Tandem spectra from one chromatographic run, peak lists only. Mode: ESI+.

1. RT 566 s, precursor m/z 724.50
Mass;int
699.2844;100
699.7836;79
718.2638;47
177.0868;44
700.2831;41
710.2739;39
698.7925;36
718.7634;28
710.7762;28
324.1549;23
711.2778;21
719.2608;20
721.2611;19
120.0815;18
700.7875;17
654.7582;14
717.7747;14
701.2839;12

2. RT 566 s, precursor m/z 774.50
Mass;int
757.3592;100
762.4491;97
764.4202;91
761.3866;85
767.6980;78
758.2299;76
759.2267;73
759.3478;72
761.2746;68
752.8082;68
771.8828;63
303.9444;62
767.3109;62
758.3824;59
762.3718;57
771.4863;56
768.3014;54
770.3720;54

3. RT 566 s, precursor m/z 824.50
Mass;int
805.4158;100
801.3885;60
821.5130;43
822.2937;35
807.4250;35
802.2729;33
806.4312;31
814.5076;30
816.1153;28
809.3376;28
814.4103;27
813.3679;27
810.2675;27
802.4006;27
303.9457;26
812.3467;25
808.8505;24
821.0011;24

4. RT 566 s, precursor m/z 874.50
Mass;int
872.5422;100
872.3250;46
853.2889;45
853.5259;39
851.4700;37
858.3223;33
869.5118;33
870.5469;28
869.3277;27
856.3474;26
854.2860;25
857.5250;24
303.9463;24
853.0215;24
871.5396;24
854.4881;23
870.3027;23
853.7860;23

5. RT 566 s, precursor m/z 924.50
Mass;int
916.5610;100
917.5560;55
912.5363;52
913.5314;45
909.3090;44
909.0529;42
908.3112;41
909.5560;40
921.5325;38
908.8068;34
914.5502;32
922.2847;31
907.2977;30
918.5635;26
908.5644;20
918.7915;20
919.5386;19
910.3223;18

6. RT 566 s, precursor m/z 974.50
Mass;int
956.5842;100
957.5730;79
964.0936;69
961.5574;69
959.5521;67
972.3686;58
964.5983;57
958.5084;49
957.3696;49
941.5577;44
965.1050;43
964.3529;40
968.7949;40
962.5942;40
960.6017;39
965.3551;38
965.9200;35
957.5103;34

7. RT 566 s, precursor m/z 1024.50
Mass;int
1021.5121;100
1022.5156;58
1001.5968;34
1000.5919;28
1005.5433;23
1002.6204;13
1020.0784;12
1009.1185;12
1018.3497;12
1020.3892;12
1022.1367;11
1022.8829;11
1008.5139;10
1003.3393;10
1002.2687;10
1012.3321;9
1018.0627;9
1018.8979;9

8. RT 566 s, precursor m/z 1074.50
Mass;int
1045.4250;100
1056.3998;94
1068.3535;90
926.3625;80
740.2836;72
1055.5293;72
1046.4240;72
1056.5465;61
1060.5745;61
927.3507;60
1057.3834;59
1057.8690;57
1056.3513;54
1055.8517;54
1061.1986;47
1057.5732;46
1052.9490;46
1016.4818;45

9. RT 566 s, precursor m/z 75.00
Mass;int
59.0480;100
69.0439;35
53.0013;17
72.0789;9
60.0809;8
61.0257;8
60.0432;7
61.0383;7
53.0374;7
73.0645;6
72.0450;5
57.0592;5
70.0390;4
55.0533;4
58.0632;3

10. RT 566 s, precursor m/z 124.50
Mass;int
118.0856;100
58.0649;59
70.0634;15
59.0703;14
73.0632;13
59.0495;10
91.0523;8
77.0373;8
121.0302;8
65.0371;7
72.0802;7
120.0856;7
119.0896;6
79.0526;6
117.0728;6
115.0558;5
109.0706;5
84.0443;5

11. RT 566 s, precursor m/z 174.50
Mass;int
135.0426;100
162.1121;93
149.0229;67
135.0888;34
70.0647;34
170.0952;33
107.0459;33
157.0909;33
158.0949;31
133.0625;31
160.0816;31
159.0734;30
91.0519;28
169.0941;28
163.1249;27
120.0780;27
105.0705;27
84.9583;26

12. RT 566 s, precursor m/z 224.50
Mass;int
73.0653;100
207.1607;48
205.1610;47
149.0240;33
131.1095;27
148.0768;27
217.1091;25
165.0537;17
173.0799;15
188.0713;15
159.0652;15
145.1001;14
133.0954;14
222.1170;14
93.0679;13
77.0385;13
91.0544;13
131.0509;13

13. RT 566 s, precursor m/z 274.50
Mass;int
149.0230;100
150.0257;13
130.0482;9
148.0751;9
271.1591;8
205.0854;7
147.0784;5
84.0433;4
57.0689;4
129.0658;4
121.0284;3
201.0453;3
255.1193;3
270.2800;3
55.0530;3
161.0951;3
259.1970;2
169.0544;2

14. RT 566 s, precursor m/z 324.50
Mass;int
315.1322;100
273.1209;89
255.1118;50
316.1150;48
274.1112;33
227.1185;26
309.1184;21
228.1082;17
256.1106;15
301.1265;13
314.1299;13
287.1438;11
317.1084;10
200.1064;7
283.1050;7
201.1157;7
307.1000;6
231.0560;6

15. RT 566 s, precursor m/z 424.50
Mass;int
299.1382;100
133.0860;74
384.0821;63
89.0600;54
415.2460;44
419.2004;41
413.2849;35
406.0648;34
417.1617;31
327.1762;30
421.2346;29
412.2841;29
177.1144;27
347.1599;27
412.1763;26
295.1080;25
305.1878;25
180.1030;24

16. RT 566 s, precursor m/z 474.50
Mass;int
341.0198;100
445.1171;96
133.0856;83
429.0891;63
89.0585;61
369.1219;46
177.1107;44
453.2142;43
422.0360;43
147.0664;42
463.2613;41
463.1884;40
412.2886;39
430.0910;37
447.1181;37
462.1682;36
459.2879;36
221.0819;35

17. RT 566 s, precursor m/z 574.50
Mass;int
569.2925;100
553.3203;38
567.2713;37
570.2975;33
555.0479;22
396.0414;20
554.2356;18
545.3151;17
554.3272;17
562.3484;16
564.3599;15
571.2936;15
559.1185;13
551.2668;13
133.0852;12
324.0560;12
572.2923;10
555.2548;10

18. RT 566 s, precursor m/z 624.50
Mass;int
166.0868;100
619.7537;73
120.0809;69
620.2529;53
611.2396;37
620.7560;28
497.2031;23
612.2158;23
133.0856;21
610.1852;19
613.3301;18
313.1560;17
611.3521;17
177.1095;17
355.0690;14
382.1736;14
606.3701;14
167.0903;13

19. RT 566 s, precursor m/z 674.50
Mass;int
663.8973;100
672.4144;99
177.0891;77
672.9146;76
650.3987;75
671.3298;72
642.3830;67
664.4054;60
133.0860;60
641.8832;58
324.1552;46
655.3885;46
650.9010;45
657.2953;43
652.3564;41
651.4022;37
657.7114;37
654.7601;35

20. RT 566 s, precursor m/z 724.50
Mass;int
699.2826;100
699.7814;92
177.0862;56
718.2585;55
698.7842;38
700.2776;36
710.2686;34
718.7562;34
324.1519;29
717.3699;26
120.0793;26
715.3475;23
721.2626;20
710.7605;19
719.2590;19
709.7688;17
700.7792;17
655.2611;17

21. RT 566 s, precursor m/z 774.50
Mass;int
761.3824;100
757.3279;89
760.2159;83
762.3867;82
758.2177;75
753.4304;69
759.2193;64
756.2052;63
754.8767;55
766.2459;53
772.2776;52
751.2363;51
763.7327;51
767.2496;47
755.2919;44
771.2772;43
767.0607;43
768.3144;41

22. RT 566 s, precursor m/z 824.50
Mass;int
805.4212;100
806.4197;78
821.2744;47
801.3852;47
814.2811;44
802.2706;44
819.4711;41
815.6862;40
819.3572;39
816.3097;39
816.7003;38
812.4940;38
809.3453;36
813.3788;35
807.4235;34
821.9066;34
807.9973;33
815.4171;33

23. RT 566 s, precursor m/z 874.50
Mass;int
872.5429;100
868.5141;97
856.3461;67
872.3417;67
858.3246;55
852.5089;50
853.2799;49
850.4670;49
859.5267;45
857.3275;45
851.4723;44
869.5233;42
863.0266;40
860.3706;38
870.5370;37
871.5312;37
856.7242;37
871.0289;36

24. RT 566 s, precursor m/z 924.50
Mass;int
912.5508;100
916.5726;57
921.5211;46
917.5720;43
909.3134;38
908.5546;36
909.0659;34
908.8181;32
913.5660;29
909.8388;29
910.0571;29
918.8122;26
906.7870;25
910.5497;25
904.1561;25
921.3081;24
909.5627;24
908.0607;24

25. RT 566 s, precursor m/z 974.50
Mass;int
956.5674;100
957.5101;70
958.5165;69
971.0638;57
960.0084;54
971.3455;54
971.8629;39
961.5167;37
964.3427;35
954.3387;35
972.5724;33
968.0668;33
957.5795;32
957.2943;30
953.5088;30
940.0806;30
963.0493;29
972.3492;28

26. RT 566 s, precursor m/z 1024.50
Mass;int
1021.5125;100
1022.5131;70
1005.5532;27
1000.5942;22
1001.5989;20
1002.5910;18
1010.4186;13
1011.2270;12
1004.3504;12
1006.5416;11
1001.8348;10
1009.3619;10
1019.1501;10
1009.4851;10
1013.8303;9
1015.3588;9
1018.4514;8
1021.0284;8

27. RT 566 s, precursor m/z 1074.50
Mass;int
1056.4008;100
926.3459;94
1045.4156;82
1055.5686;70
1067.9563;64
927.3413;63
1068.5270;61
741.2839;61
910.3176;54
1058.4067;53
1056.5621;49
1055.3962;49
1057.3851;49
909.3212;47
1066.2052;45
1067.3901;44
1069.4539;44
869.3035;43

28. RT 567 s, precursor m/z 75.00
Mass;int
59.0488;100
61.0385;21
53.0009;15
69.0435;15
60.0462;14
60.0807;7
55.0528;7
58.8622;6
70.0617;4
67.0558;3
72.0818;3
51.0206;3
73.0724;3
53.0371;3
55.0169;2

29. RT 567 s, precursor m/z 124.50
Mass;int
118.0858;100
58.0647;71
59.0707;21
65.0375;12
59.0487;11
119.0866;11
121.0271;11
77.0382;10
70.0635;9
72.0783;8
122.0918;8
107.0638;8
91.0548;8
73.0657;7
92.0475;7
60.0443;6
57.0618;6
108.0806;5

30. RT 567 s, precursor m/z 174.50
Mass;int
162.1109;100
149.0233;46
135.0441;45
117.0606;35
163.0392;26
130.0681;24
73.0638;24
91.0558;23
105.0697;23
107.0498;23
70.0649;22
132.0781;21
151.1109;20
163.1198;19
77.0385;19
84.9601;19
115.0570;18
97.0659;18

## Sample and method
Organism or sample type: Homo sapiens
MS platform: TripleTOF 5600+
Sample: method: SWATH positive mode; clinical group: NASH with hepatocellular carcinoma; material: serum
Project: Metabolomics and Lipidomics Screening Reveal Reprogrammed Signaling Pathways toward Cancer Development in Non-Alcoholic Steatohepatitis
